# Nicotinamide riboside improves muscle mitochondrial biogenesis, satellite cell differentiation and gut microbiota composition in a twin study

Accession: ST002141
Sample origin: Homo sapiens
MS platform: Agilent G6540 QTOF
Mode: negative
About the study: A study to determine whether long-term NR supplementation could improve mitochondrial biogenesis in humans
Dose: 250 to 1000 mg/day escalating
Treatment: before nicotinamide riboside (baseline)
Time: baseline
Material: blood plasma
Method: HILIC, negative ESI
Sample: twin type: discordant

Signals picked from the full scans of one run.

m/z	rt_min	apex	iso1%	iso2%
500.995	3.69	1.3e3	-	-
380.994	3.69	1.2e3	-	-
186.104	3.69	1.2e3	-	-
388.994	3.69	1.2e3	-	-
605.000	3.70	1.3e3	-	-
370.998	3.70	1.2e3	-	-
657.004	3.70	1.2e3	-	-
711.003	3.70	1.0e3	-	-
903.004	3.70	9.5e2	-	-
332.998	3.71	1.3e3	-	-
544.999	3.71	1.1e3	-	-
747.005	3.71	9.9e2	-	-
760.995	3.71	8.8e2	-	-
384.993	3.72	1.4e3	-	-
596.996	3.72	1.2e3	-	-
230.988	3.72	1.0e3	-	-
526.995	3.72	1.0e3	-	-
745.004	3.72	9.7e2	-	-
450.995	3.73	1.4e3	-	-
400.993	3.73	1.3e3	-	-
488.995	3.73	1.3e3	-	-
468.993	3.73	1.3e3	-	-
610.997	3.73	1.1e3	-	-
787.004	3.73	1.1e3	-	-
336.991	3.73	1.1e3	-	-
791.002	3.73	1.0e3	-	-
685.004	3.73	1.0e3	-	-
691.001	3.73	1.0e3	-	-
801.001	3.73	9.6e2	-	-
593.000	3.73	9.4e2	-	-
771.004	3.73	9.3e2	-	-
817.003	3.73	9.2e2	-	-
619.001	3.74	1.3e3	-	-
322.993	3.74	1.2e3	-	-
582.994	3.74	1.2e3	-	-
549.001	3.74	1.2e3	-	-
372.998	3.74	1.1e3	-	-
296.995	3.74	1.1e3	-	-
659.000	3.74	9.4e2	-	-
741.004	3.74	9.0e2	-	-
542.996	3.75	1.3e3	-	-
512.999	3.75	1.3e3	-	-
422.993	3.75	1.1e3	-	-
511.001	3.75	1.0e3	-	-
723.002	3.75	9.5e2	-	-
751.005	3.75	9.1e2	-	-
456.995	3.76	1.4e3	-	-
472.999	3.76	1.3e3	-	-
825.006	3.76	1.1e3	-	-
719.004	3.76	1.0e3	-	-
720.997	3.76	9.6e2	-	-
250.990	3.77	9.1e2	-	-
485.000	3.78	1.4e3	-	-
627.000	3.78	1.1e3	-	-
258.999	3.78	1.1e3	-	-
486.991	3.78	1.1e3	-	-
570.992	3.78	1.0e3	-	-
773.002	3.78	9.1e2	-	-
514.999	3.79	1.3e3	-	-
534.996	3.79	1.3e3	-	-
518.999	3.79	1.2e3	-	-
717.000	3.79	1.0e3	-	-
424.994	3.79	1.0e3	-	-
284.994	3.79	9.8e2	-	-
436.999	3.79	9.1e2	-	-
829.012	3.79	8.8e2	-	-
383.000	3.80	1.1e3	-	-
571.000	3.80	1.1e3	-	-
312.991	3.80	1.0e3	-	-
686.997	3.80	1.0e3	-	-
428.997	3.80	1.0e3	-	-
460.995	3.80	9.8e2	-	-
508.994	3.80	9.7e2	-	-
649.006	3.80	9.5e2	-	-
670.997	3.80	9.3e2	-	-
620.993	3.80	9.3e2	-	-
440.998	3.81	1.4e3	-	-
494.992	3.81	1.1e3	-	-
348.996	3.81	1.1e3	-	-
432.990	3.81	1.0e3	-	-
330.997	3.81	9.7e2	-	-
462.994	3.82	1.1e3	-	-
496.995	3.83	1.1e3	-	-
580.993	3.83	1.0e3	-	-
483.001	3.83	1.0e3	-	-
444.993	3.84	1.2e3	-	-
656.996	3.84	1.1e3	-	-
302.990	3.84	1.0e3	-	-
352.989	3.85	1.1e3	-	-
428.992	3.85	1.1e3	-	-
230.986	3.85	9.8e2	-	-
839.000	3.85	9.7e2	-	-
119.036	3.85	9.4e2	-	-
574.990	3.85	9.2e2	-	-
440.994	3.86	1.3e3	-	-
558.996	3.86	1.3e3	-	-
647.003	3.86	9.6e2	-	-
118.993	3.86	9.2e2	-	-
613.001	3.87	1.2e3	-	-
535.000	3.87	1.2e3	-	-
564.998	3.87	1.1e3	-	-
314.994	3.87	1.1e3	-	-
226.993	3.87	1.1e3	-	-
484.997	3.87	1.0e3	-	-
623.003	3.87	9.9e2	-	-
751.006	3.87	8.9e2	-	-
368.995	3.88	1.2e3	-	-
588.999	3.88	1.0e3	-	-
630.995	3.88	1.0e3	-	-
813.009	3.89	9.9e2	-	-
773.005	3.89	9.5e2	-	-
542.995	3.89	8.9e2	-	-
540.993	3.90	1.3e3	-	-
520.997	3.90	1.2e3	-	-
548.996	3.90	1.2e3	-	-
614.998	3.90	1.1e3	-	-
592.994	3.90	1.0e3	-	-
378.995	3.91	1.3e3	-	-
396.993	3.91	1.3e3	-	-
322.992	3.91	1.2e3	-	-
639.006	3.91	1.1e3	-	-
517.001	3.91	1.1e3	-	-
606.993	3.91	1.0e3	-	-
482.994	3.92	1.4e3	-	-
218.989	3.92	1.3e3	-	-
386.991	3.92	1.3e3	-	-
320.997	3.92	1.3e3	-	-
538.994	3.92	1.3e3	-	-
547.001	3.92	1.2e3	-	-
500.997	3.92	1.2e3	-	-
410.999	3.92	1.2e3	-	-
341.002	3.92	1.2e3	-	-
578.999	3.92	1.2e3	-	-
404.998	3.92	1.1e3	-	-
749.002	3.92	1.1e3	-	-
644.996	3.92	1.1e3	-	-
424.989	3.92	1.1e3	-	-
594.990	3.92	1.0e3	-	-
670.996	3.92	9.7e2	-	-
230.988	3.93	1.4e3	-	-
472.995	3.93	1.3e3	-	-
402.997	3.93	1.3e3	-	-
821.009	3.93	1.1e3	-	-
452.996	3.94	1.2e3	-	-
240.991	3.94	1.2e3	-	-
426.990	3.94	1.1e3	-	-
570.993	3.94	1.1e3	-	-
412.999	3.94	8.8e2	-	-
390.996	3.95	1.4e3	-	-
400.992	3.95	1.3e3	-	-
694.995	3.95	1.2e3	-	-
554.995	3.95	1.1e3	-	-
683.001	3.95	1.1e3	-	-
608.998	3.95	9.2e2	-	-
715.006	3.95	8.8e2	-	-
226.995	3.96	1.3e3	-	-
384.994	3.96	1.3e3	-	-
170.944	3.96	1.2e3	-	-
256.989	3.96	1.1e3	-	-
687.000	3.96	1.1e3	-	-
584.996	3.96	1.1e3	-	-
398.997	3.96	1.0e3	-	-
911.003	3.96	9.5e2	-	-
616.988	3.97	1.3e3	-	-
406.997	3.97	1.2e3	-	-
366.998	3.97	1.1e3	-	-
799.001	3.97	1.1e3	-	-
533.002	3.97	9.4e2	-	-
480.997	3.98	1.3e3	-	-
601.000	3.98	1.2e3	-	-
657.003	3.98	1.1e3	-	-
250.995	3.98	1.1e3	-	-
648.999	3.98	1.1e3	-	-
476.989	3.98	1.0e3	-	-
479.000	3.98	9.6e2	-	-
342.990	3.99	1.4e3	-	-
454.997	3.99	1.3e3	-	-
396.993	3.99	1.2e3	-	-
296.998	3.99	1.2e3	-	-
392.989	3.99	1.2e3	-	-
428.999	3.99	1.1e3	-	-
354.996	3.99	9.8e2	-	-
849.010	3.99	9.7e2	-	-
757.004	3.99	9.5e2	-	-
360.995	3.99	8.9e2	-	-
344.987	4.00	1.4e3	-	-
679.002	4.00	1.0e3	-	-
304.989	4.00	9.8e2	-	-
447.002	4.00	9.4e2	-	-
514.997	4.01	1.3e3	-	-
693.001	4.01	1.2e3	-	-
496.995	4.01	1.2e3	-	-
597.001	4.01	1.0e3	-	-
782.993	4.01	1.0e3	-	-
723.002	4.01	9.9e2	-	-
280.988	4.01	9.0e2	-	-
271.002	4.01	9.0e2	-	-
318.990	4.02	1.3e3	-	-
668.996	4.02	1.1e3	-	-
602.999	4.02	1.1e3	-	-
